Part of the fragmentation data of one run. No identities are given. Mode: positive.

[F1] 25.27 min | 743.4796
[713.4756,4]
[743.4807,100]

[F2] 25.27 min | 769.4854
[735.4927,100]
[735.9942,87]
[736.4948,44]
[736.9942,18]
[737.4971,4]

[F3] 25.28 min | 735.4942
[307.2630,3]
[308.2665,1]
[309.2785,4]
[310.2821,1]
[735.4926,100]

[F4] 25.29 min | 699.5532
[664.4368,2]
[664.9366,1]
[696.9709,2]
[697.4724,1]
[699.5513,100]

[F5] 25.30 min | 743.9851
[713.4802,8]
[713.9784,4]
[743.9814,100]

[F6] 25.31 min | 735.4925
[307.2630,3]
[308.2664,1]
[309.2786,3]
[310.2822,1]
[732.9968,1]
[735.4917,100]

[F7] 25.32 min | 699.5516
[664.4344,3]
[664.9375,2]
[696.9723,3]
[697.4750,2]
[699.5516,100]

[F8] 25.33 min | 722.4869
[721.4650,4]
[721.9690,3]
[722.4839,100]
[722.9856,81]

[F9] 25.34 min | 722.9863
[721.4659,4]
[722.9849,100]

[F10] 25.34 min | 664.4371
[663.4544,19]
[663.9263,4]
[663.9540,13]
[664.4332,100]
[664.9351,64]

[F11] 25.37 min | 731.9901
[307.2622,8]
[309.2788,10]
[310.2807,3]
[729.5101,3]
[730.4686,5]
[731.9900,100]

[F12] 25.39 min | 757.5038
[757.5034,100]

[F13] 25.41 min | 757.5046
[307.2612,2]
[309.2794,2]
[757.5032,100]

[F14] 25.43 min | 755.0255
[307.2625,88]
[309.2781,100]
[755.0294,35]

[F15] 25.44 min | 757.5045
[307.2626,2]
[308.2663,1]
[309.2782,2]
[757.5048,100]

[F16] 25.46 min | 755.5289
[307.2617,61]
[309.2791,100]
[753.5039,50]

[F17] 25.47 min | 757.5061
[307.2632,1]
[309.2783,2]
[757.5045,100]

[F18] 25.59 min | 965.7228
[965.7230,100]

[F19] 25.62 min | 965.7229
[965.7242,100]

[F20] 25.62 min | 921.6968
[921.6978,100]

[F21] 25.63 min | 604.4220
[604.4213,100]

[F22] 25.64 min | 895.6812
[895.6803,100]

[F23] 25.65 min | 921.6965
[921.6967,100]

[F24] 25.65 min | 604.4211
[604.4212,100]

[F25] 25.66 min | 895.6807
[895.6802,100]

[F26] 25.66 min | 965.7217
[965.7219,100]

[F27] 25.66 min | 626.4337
[233.0754,2]
[591.4141,2]
[626.4334,100]

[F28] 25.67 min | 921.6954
[639.4401,1]
[711.4579,1]
[921.6956,100]

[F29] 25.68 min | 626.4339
[233.0756,2]
[626.4348,100]

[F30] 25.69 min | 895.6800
[895.6809,100]

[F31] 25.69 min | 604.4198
[604.4210,100]

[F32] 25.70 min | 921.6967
[639.4406,1]
[711.4603,1]
[919.6624,1]
[921.6959,100]

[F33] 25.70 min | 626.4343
[233.0755,1]
[626.4341,100]

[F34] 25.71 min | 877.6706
[877.6704,100]

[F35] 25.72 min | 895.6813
[895.6804,100]

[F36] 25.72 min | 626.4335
[233.0755,1]
[309.2777,1]
[626.4335,100]

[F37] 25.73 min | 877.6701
[595.4154,1]
[626.4353,1]
[626.9337,1]
[667.4359,1]
[877.6697,100]

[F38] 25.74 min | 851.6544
[265.9613,2]
[851.6540,100]

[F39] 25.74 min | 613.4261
[613.4266,100]

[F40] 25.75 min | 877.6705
[595.4167,1]
[626.4343,1]
[626.9355,1]
[667.4363,1]
[877.6703,100]

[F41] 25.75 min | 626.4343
[626.4337,100]

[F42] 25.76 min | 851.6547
[626.4344,2]
[851.6542,100]

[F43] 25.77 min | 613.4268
[613.4256,100]

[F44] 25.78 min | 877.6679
[877.6699,100]

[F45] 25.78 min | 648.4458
[309.2777,1]
[613.4247,2]
[613.9251,1]
[648.4462,100]

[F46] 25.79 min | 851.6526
[226.9511,1]
[265.9621,1]
[626.4311,1]
[626.9330,1]
[648.4490,1]
[851.6544,100]

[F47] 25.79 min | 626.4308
[626.4340,100]

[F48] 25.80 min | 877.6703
[877.6705,100]

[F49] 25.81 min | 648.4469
[309.2785,1]
[613.4259,1]
[613.9308,1]
[648.4468,100]

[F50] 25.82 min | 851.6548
[226.9510,2]
[648.4464,4]
[648.9502,3]
[649.4531,1]
[851.6546,100]

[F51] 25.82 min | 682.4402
[613.4293,5]
[613.9272,4]
[648.4478,100]
[648.9491,76]
[649.4508,29]
[649.9510,10]

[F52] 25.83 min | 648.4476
[309.2781,2]
[310.2816,1]
[648.4476,100]

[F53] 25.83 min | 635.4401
[226.9501,1]
[309.2775,2]
[633.4473,1]
[635.4395,100]

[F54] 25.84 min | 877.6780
[877.6709,100]

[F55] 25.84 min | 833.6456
[648.4460,4]
[648.9508,1]
[833.6433,100]

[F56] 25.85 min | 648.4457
[309.2787,2]
[648.4473,100]

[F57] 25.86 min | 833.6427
[648.4488,1]
[833.6446,100]

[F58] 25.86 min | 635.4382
[226.9511,1]
[283.2622,1]
[309.2790,1]
[633.4456,2]
[635.4399,100]

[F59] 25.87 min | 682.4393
[648.4470,100]
[648.9485,73]
[649.4501,29]
[649.9526,10]

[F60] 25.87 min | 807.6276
[635.4423,2]
[635.9410,2]
[648.4468,3]
[648.9489,2]
[649.4517,2]
[649.9535,1]
[670.9633,1]
[807.6292,100]

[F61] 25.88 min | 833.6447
[648.4466,1]
[833.6447,100]

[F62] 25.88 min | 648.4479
[309.2775,2]
[648.4474,100]

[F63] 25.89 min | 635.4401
[226.9510,1]
[283.2626,1]
[309.2794,1]
[633.4439,2]
[635.4389,100]

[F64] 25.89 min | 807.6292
[635.4399,2]
[635.9432,2]
[648.9483,1]
[649.4474,1]
[670.4603,2]
[670.9629,2]
[671.4659,1]
[807.6291,100]

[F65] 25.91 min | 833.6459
[833.6461,100]

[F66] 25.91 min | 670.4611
[309.2787,2]
[310.2808,1]
[635.4397,3]
[635.9427,3]
[636.4446,1]
[670.4608,100]

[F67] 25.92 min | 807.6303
[635.4410,1]
[635.9401,1]
[648.9487,1]
[670.4602,3]
[670.9626,3]
[671.4631,1]
[807.6288,100]

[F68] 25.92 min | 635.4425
[226.9528,1]
[633.4435,4]
[635.4385,100]

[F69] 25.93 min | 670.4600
[309.2783,3]
[310.2812,1]
[635.4396,1]
[635.9409,1]
[670.4603,100]

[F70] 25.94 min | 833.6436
[833.6448,100]

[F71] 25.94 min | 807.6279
[670.4611,9]
[670.9612,7]
[671.4653,2]
[671.9653,1]
[807.6286,100]

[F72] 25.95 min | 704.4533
[635.4378,4]
[648.9498,3]
[670.4605,100]
[670.9620,83]
[671.4642,39]
[671.9645,12]
[672.4677,3]

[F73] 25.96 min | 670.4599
[309.2787,3]
[310.2811,1]
[670.4601,100]

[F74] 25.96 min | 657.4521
[283.2615,1]
[309.2776,2]
[617.4487,1]
[655.4547,6]
[657.4526,100]

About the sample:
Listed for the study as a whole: Alphaproteobacteria, Gammaproteobacteria, Epsilonproteobacteria, Rubrobacteridae
Mass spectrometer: maXis
Preparation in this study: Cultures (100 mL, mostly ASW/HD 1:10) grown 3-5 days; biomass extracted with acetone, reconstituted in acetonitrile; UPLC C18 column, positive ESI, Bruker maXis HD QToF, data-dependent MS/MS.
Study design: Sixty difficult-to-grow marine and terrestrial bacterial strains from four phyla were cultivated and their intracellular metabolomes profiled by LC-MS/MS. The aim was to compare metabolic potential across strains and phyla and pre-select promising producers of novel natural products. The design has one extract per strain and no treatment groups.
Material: bacterial cells
Extract: acetone extract of biomass
Method: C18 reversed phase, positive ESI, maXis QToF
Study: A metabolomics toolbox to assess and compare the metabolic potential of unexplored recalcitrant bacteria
